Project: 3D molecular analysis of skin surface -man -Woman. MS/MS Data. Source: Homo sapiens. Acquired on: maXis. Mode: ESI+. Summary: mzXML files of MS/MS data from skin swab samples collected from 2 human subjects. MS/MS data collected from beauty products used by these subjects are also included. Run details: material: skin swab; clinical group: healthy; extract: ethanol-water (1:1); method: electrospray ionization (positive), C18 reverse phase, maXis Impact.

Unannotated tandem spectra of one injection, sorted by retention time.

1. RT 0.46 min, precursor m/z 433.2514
<peaks>
  <peak mz="113.0734" intensity="17"/>
  <peak mz="116.1069" intensity="17"/>
  <peak mz="148.1122" intensity="15"/>
  <peak mz="149.0315" intensity="18"/>
  <peak mz="221.8889" intensity="17"/>
  <peak mz="226.0731" intensity="17"/>
  <peak mz="228.1191" intensity="100"/>
  <peak mz="294.0367" intensity="15"/>
  <peak mz="337.1608" intensity="18"/>
  <peak mz="391.0225" intensity="15"/>
</peaks>

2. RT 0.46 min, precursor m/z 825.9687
<peaks>
  <peak mz="93.9251" intensity="32"/>
  <peak mz="243.8949" intensity="26"/>
  <peak mz="245.9005" intensity="30"/>
  <peak mz="247.8902" intensity="29"/>
  <peak mz="262.8989" intensity="26"/>
  <peak mz="266.8730" intensity="27"/>
  <peak mz="285.8937" intensity="27"/>
  <peak mz="337.9176" intensity="28"/>
  <peak mz="564.1498" intensity="28"/>
  <peak mz="825.9711" intensity="100"/>
</peaks>

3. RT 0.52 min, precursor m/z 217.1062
<peaks>
  <peak mz="78.0742" intensity="26"/>
  <peak mz="102.0916" intensity="19"/>
  <peak mz="118.0881" intensity="27"/>
  <peak mz="126.9619" intensity="23"/>
  <peak mz="138.9251" intensity="19"/>
  <peak mz="156.0682" intensity="19"/>
  <peak mz="170.0467" intensity="25"/>
  <peak mz="183.0946" intensity="23"/>
  <peak mz="189.1625" intensity="23"/>
  <peak mz="217.1055" intensity="100"/>
</peaks>

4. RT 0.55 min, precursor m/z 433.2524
<peaks>
  <peak mz="226.0677" intensity="16"/>
  <peak mz="226.1960" intensity="15"/>
  <peak mz="227.0670" intensity="14"/>
  <peak mz="228.1205" intensity="100"/>
  <peak mz="230.1238" intensity="13"/>
  <peak mz="233.8561" intensity="13"/>
  <peak mz="265.1559" intensity="15"/>
  <peak mz="301.1187" intensity="15"/>
  <peak mz="326.9491" intensity="14"/>
  <peak mz="392.9728" intensity="13"/>
</peaks>

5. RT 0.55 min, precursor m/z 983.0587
<peaks>
  <peak mz="149.9659" intensity="40"/>
  <peak mz="206.1327" intensity="47"/>
  <peak mz="425.8357" intensity="57"/>
  <peak mz="464.2320" intensity="44"/>
  <peak mz="657.9972" intensity="43"/>
  <peak mz="691.2253" intensity="53"/>
  <peak mz="771.0118" intensity="45"/>
  <peak mz="790.0102" intensity="43"/>
  <peak mz="921.9998" intensity="100"/>
  <peak mz="943.9853" intensity="69"/>
</peaks>

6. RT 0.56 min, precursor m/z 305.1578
<peaks>
  <peak mz="128.9292" intensity="49"/>
  <peak mz="132.1084" intensity="48"/>
  <peak mz="175.0723" intensity="60"/>
  <peak mz="178.0378" intensity="47"/>
  <peak mz="197.0072" intensity="43"/>
  <peak mz="215.0443" intensity="43"/>
  <peak mz="244.0472" intensity="50"/>
  <peak mz="285.1471" intensity="44"/>
  <peak mz="285.2816" intensity="50"/>
  <peak mz="305.1539" intensity="100"/>
</peaks>

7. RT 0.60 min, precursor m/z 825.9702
<peaks>
  <peak mz="218.9343" intensity="50"/>
  <peak mz="245.8918" intensity="58"/>
  <peak mz="247.8878" intensity="42"/>
  <peak mz="257.9499" intensity="41"/>
  <peak mz="355.9079" intensity="63"/>
  <peak mz="469.9350" intensity="43"/>
  <peak mz="501.8661" intensity="42"/>
  <peak mz="693.5293" intensity="42"/>
  <peak mz="822.0402" intensity="57"/>
  <peak mz="825.9652" intensity="100"/>
</peaks>

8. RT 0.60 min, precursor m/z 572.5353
<peaks>
  <peak mz="150.9618" intensity="31"/>
  <peak mz="213.0963" intensity="28"/>
  <peak mz="242.9975" intensity="26"/>
  <peak mz="418.8585" intensity="24"/>
  <peak mz="479.0251" intensity="30"/>
  <peak mz="482.0134" intensity="37"/>
  <peak mz="483.9990" intensity="35"/>
  <peak mz="526.5049" intensity="100"/>
  <peak mz="527.0239" intensity="33"/>
  <peak mz="547.0118" intensity="44"/>
</peaks>

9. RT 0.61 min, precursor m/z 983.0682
<peaks>
  <peak mz="205.0939" intensity="44"/>
  <peak mz="225.0720" intensity="39"/>
  <peak mz="227.0948" intensity="41"/>
  <peak mz="455.9296" intensity="41"/>
  <peak mz="527.1609" intensity="43"/>
  <peak mz="678.9670" intensity="42"/>
  <peak mz="729.5495" intensity="48"/>
  <peak mz="765.9583" intensity="45"/>
  <peak mz="858.8719" intensity="48"/>
  <peak mz="922.0117" intensity="100"/>
</peaks>

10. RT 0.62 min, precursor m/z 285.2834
<peaks>
  <peak mz="105.0791" intensity="84"/>
  <peak mz="117.0933" intensity="98"/>
  <peak mz="123.0791" intensity="71"/>
  <peak mz="126.0263" intensity="69"/>
  <peak mz="143.1150" intensity="95"/>
  <peak mz="185.7973" intensity="76"/>
  <peak mz="193.9882" intensity="78"/>
  <peak mz="244.0596" intensity="96"/>
  <peak mz="266.2718" intensity="80"/>
  <peak mz="283.1763" intensity="100"/>
</peaks>

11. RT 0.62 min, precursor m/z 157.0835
<peaks>
  <peak mz="110.0696" intensity="93"/>
  <peak mz="112.0286" intensity="56"/>
  <peak mz="130.9938" intensity="46"/>
  <peak mz="133.0356" intensity="56"/>
  <peak mz="137.0339" intensity="44"/>
  <peak mz="141.9559" intensity="36"/>
  <peak mz="144.9852" intensity="57"/>
  <peak mz="155.1050" intensity="44"/>
  <peak mz="157.0812" intensity="100"/>
</peaks>

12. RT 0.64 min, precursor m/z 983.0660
<peaks>
  <peak mz="315.0869" intensity="83"/>
  <peak mz="342.9295" intensity="47"/>
  <peak mz="526.5046" intensity="52"/>
  <peak mz="576.8935" intensity="60"/>
  <peak mz="677.9777" intensity="71"/>
  <peak mz="776.8860" intensity="47"/>
  <peak mz="922.0146" intensity="100"/>
  <peak mz="923.0209" intensity="46"/>
  <peak mz="944.0161" intensity="56"/>
  <peak mz="944.1567" intensity="58"/>
</peaks>

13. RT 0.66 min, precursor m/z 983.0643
<peaks>
  <peak mz="167.0471" intensity="36"/>
  <peak mz="176.0995" intensity="29"/>
  <peak mz="243.0720" intensity="29"/>
  <peak mz="328.9674" intensity="29"/>
  <peak mz="565.9759" intensity="31"/>
  <peak mz="604.9205" intensity="32"/>
  <peak mz="618.2031" intensity="29"/>
  <peak mz="921.9998" intensity="100"/>
  <peak mz="922.9907" intensity="30"/>
  <peak mz="943.9768" intensity="46"/>
</peaks>

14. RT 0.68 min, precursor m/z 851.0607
<peaks>
  <peak mz="355.0600" intensity="29"/>
  <peak mz="366.1284" intensity="24"/>
  <peak mz="675.9390" intensity="24"/>
  <peak mz="731.5777" intensity="27"/>
  <peak mz="757.8947" intensity="37"/>
  <peak mz="774.4584" intensity="34"/>
  <peak mz="778.2012" intensity="26"/>
  <peak mz="807.9993" intensity="100"/>
  <peak mz="809.0060" intensity="37"/>
  <peak mz="851.0518" intensity="34"/>
</peaks>

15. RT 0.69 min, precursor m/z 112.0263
<peaks>
  <peak mz="110.9776" intensity="64"/>
  <peak mz="111.0561" intensity="100"/>
  <peak mz="111.0762" intensity="14"/>
  <peak mz="112.0747" intensity="58"/>
</peaks>

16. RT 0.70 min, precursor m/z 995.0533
<peaks>
  <peak mz="321.9368" intensity="46"/>
  <peak mz="338.0492" intensity="28"/>
  <peak mz="678.9792" intensity="31"/>
  <peak mz="770.5532" intensity="33"/>
  <peak mz="789.9849" intensity="30"/>
  <peak mz="791.9737" intensity="25"/>
  <peak mz="896.5380" intensity="31"/>
  <peak mz="913.1076" intensity="39"/>
  <peak mz="922.0123" intensity="100"/>
  <peak mz="923.0137" intensity="64"/>
</peaks>

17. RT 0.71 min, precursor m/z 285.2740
<peaks>
  <peak mz="120.0838" intensity="48"/>
  <peak mz="137.0036" intensity="47"/>
  <peak mz="159.1436" intensity="45"/>
  <peak mz="235.2062" intensity="43"/>
  <peak mz="237.2248" intensity="46"/>
  <peak mz="266.2685" intensity="55"/>
  <peak mz="270.1272" intensity="47"/>
  <peak mz="283.1494" intensity="50"/>
  <peak mz="283.1745" intensity="47"/>
  <peak mz="285.2772" intensity="100"/>
</peaks>

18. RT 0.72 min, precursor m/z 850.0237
<peaks>
  <peak mz="353.8422" intensity="23"/>
  <peak mz="551.0249" intensity="22"/>
  <peak mz="647.4522" intensity="32"/>
  <peak mz="656.4053" intensity="23"/>
  <peak mz="689.0137" intensity="26"/>
  <peak mz="733.8774" intensity="23"/>
  <peak mz="747.0037" intensity="26"/>
  <peak mz="768.8304" intensity="26"/>
  <peak mz="807.9935" intensity="100"/>
  <peak mz="812.7684" intensity="24"/>
</peaks>

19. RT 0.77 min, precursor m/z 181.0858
<peaks>
  <peak mz="97.9717" intensity="49"/>
  <peak mz="108.0785" intensity="43"/>
  <peak mz="126.9035" intensity="38"/>
  <peak mz="126.9954" intensity="49"/>
  <peak mz="138.0117" intensity="19"/>
  <peak mz="141.9566" intensity="100"/>
  <peak mz="159.0607" intensity="73"/>
  <peak mz="174.0954" intensity="71"/>
  <peak mz="179.0083" intensity="64"/>
</peaks>

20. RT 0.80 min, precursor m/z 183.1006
<peaks>
  <peak mz="121.9908" intensity="20"/>
  <peak mz="125.9861" intensity="25"/>
  <peak mz="128.9857" intensity="30"/>
  <peak mz="129.1146" intensity="18"/>
  <peak mz="138.1193" intensity="18"/>
  <peak mz="142.1595" intensity="21"/>
  <peak mz="165.0622" intensity="19"/>
  <peak mz="165.0914" intensity="21"/>
  <peak mz="181.1650" intensity="25"/>
  <peak mz="183.0998" intensity="100"/>
</peaks>

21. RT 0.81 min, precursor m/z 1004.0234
<peaks>
  <peak mz="339.1624" intensity="52"/>
  <peak mz="343.9399" intensity="49"/>
  <peak mz="438.1073" intensity="45"/>
  <peak mz="768.4884" intensity="56"/>
  <peak mz="790.9827" intensity="45"/>
  <peak mz="809.4189" intensity="48"/>
  <peak mz="840.1256" intensity="39"/>
  <peak mz="903.4694" intensity="55"/>
  <peak mz="943.9936" intensity="100"/>
  <peak mz="945.0044" intensity="46"/>
</peaks>

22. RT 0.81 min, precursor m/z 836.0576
<peaks>
  <peak mz="162.9621" intensity="58"/>
  <peak mz="234.9560" intensity="88"/>
  <peak mz="248.0302" intensity="100"/>
  <peak mz="320.9174" intensity="55"/>
  <peak mz="332.9678" intensity="74"/>
  <peak mz="563.9653" intensity="55"/>
  <peak mz="644.9027" intensity="67"/>
  <peak mz="652.5361" intensity="59"/>
  <peak mz="669.9657" intensity="65"/>
  <peak mz="764.6205" intensity="67"/>
</peaks>

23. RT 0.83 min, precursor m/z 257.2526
<peaks>
  <peak mz="95.0820" intensity="48"/>
  <peak mz="140.1166" intensity="60"/>
  <peak mz="163.1527" intensity="44"/>
  <peak mz="220.2112" intensity="45"/>
  <peak mz="235.0079" intensity="44"/>
  <peak mz="237.1452" intensity="49"/>
  <peak mz="237.2188" intensity="83"/>
  <peak mz="239.1538" intensity="91"/>
  <peak mz="241.1552" intensity="44"/>
  <peak mz="257.2495" intensity="100"/>
</peaks>

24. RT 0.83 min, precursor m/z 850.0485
<peaks>
  <peak mz="227.0768" intensity="44"/>
  <peak mz="323.2175" intensity="61"/>
  <peak mz="381.0947" intensity="56"/>
  <peak mz="747.4990" intensity="47"/>
  <peak mz="749.5734" intensity="45"/>
  <peak mz="776.8525" intensity="37"/>
  <peak mz="808.0130" intensity="100"/>
  <peak mz="809.0062" intensity="39"/>
  <peak mz="847.9424" intensity="37"/>
  <peak mz="850.0605" intensity="63"/>
</peaks>

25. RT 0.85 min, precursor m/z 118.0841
<peaks>
  <peak mz="90.0790" intensity="17"/>
  <peak mz="116.0212" intensity="100"/>
  <peak mz="116.0812" intensity="31"/>
</peaks>

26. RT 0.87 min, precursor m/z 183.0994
<peaks>
  <peak mz="97.9645" intensity="13"/>
  <peak mz="112.0305" intensity="15"/>
  <peak mz="121.0585" intensity="17"/>
  <peak mz="139.0354" intensity="14"/>
  <peak mz="139.1081" intensity="13"/>
  <peak mz="143.1079" intensity="14"/>
  <peak mz="147.1233" intensity="17"/>
  <peak mz="181.0692" intensity="25"/>
  <peak mz="181.1704" intensity="23"/>
  <peak mz="183.0997" intensity="100"/>
</peaks>

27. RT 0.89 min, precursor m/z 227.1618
<peaks>
  <peak mz="116.0696" intensity="91"/>
  <peak mz="117.9347" intensity="73"/>
  <peak mz="150.9839" intensity="79"/>
  <peak mz="163.9800" intensity="66"/>
  <peak mz="166.0891" intensity="78"/>
  <peak mz="169.0594" intensity="100"/>
  <peak mz="179.0644" intensity="67"/>
  <peak mz="184.1301" intensity="67"/>
  <peak mz="225.1033" intensity="75"/>
  <peak mz="225.1528" intensity="67"/>
</peaks>

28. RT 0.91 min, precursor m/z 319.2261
<peaks>
  <peak mz="228.9792" intensity="100"/>
  <peak mz="229.0123" intensity="39"/>
  <peak mz="229.0364" intensity="41"/>
  <peak mz="229.0756" intensity="38"/>
  <peak mz="229.1187" intensity="37"/>
  <peak mz="233.1264" intensity="45"/>
  <peak mz="281.2458" intensity="46"/>
  <peak mz="302.1385" intensity="40"/>
  <peak mz="312.1971" intensity="55"/>
  <peak mz="317.2917" intensity="44"/>
</peaks>

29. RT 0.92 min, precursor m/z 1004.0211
<peaks>
  <peak mz="278.9177" intensity="40"/>
  <peak mz="432.9079" intensity="32"/>
  <peak mz="651.0173" intensity="37"/>
  <peak mz="857.4265" intensity="42"/>
  <peak mz="880.0261" intensity="32"/>
  <peak mz="943.8633" intensity="38"/>
  <peak mz="943.9982" intensity="94"/>
  <peak mz="944.1324" intensity="34"/>
  <peak mz="944.2363" intensity="36"/>
  <peak mz="945.0060" intensity="100"/>
</peaks>

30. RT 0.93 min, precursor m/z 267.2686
<peaks>
  <peak mz="81.9312" intensity="77"/>
  <peak mz="88.1067" intensity="72"/>
  <peak mz="143.9041" intensity="59"/>
  <peak mz="177.0117" intensity="65"/>
  <peak mz="188.0680" intensity="100"/>
  <peak mz="190.9953" intensity="60"/>
  <peak mz="221.0448" intensity="56"/>
  <peak mz="221.1336" intensity="59"/>
  <peak mz="231.2221" intensity="56"/>
  <peak mz="265.1314" intensity="58"/>
</peaks>
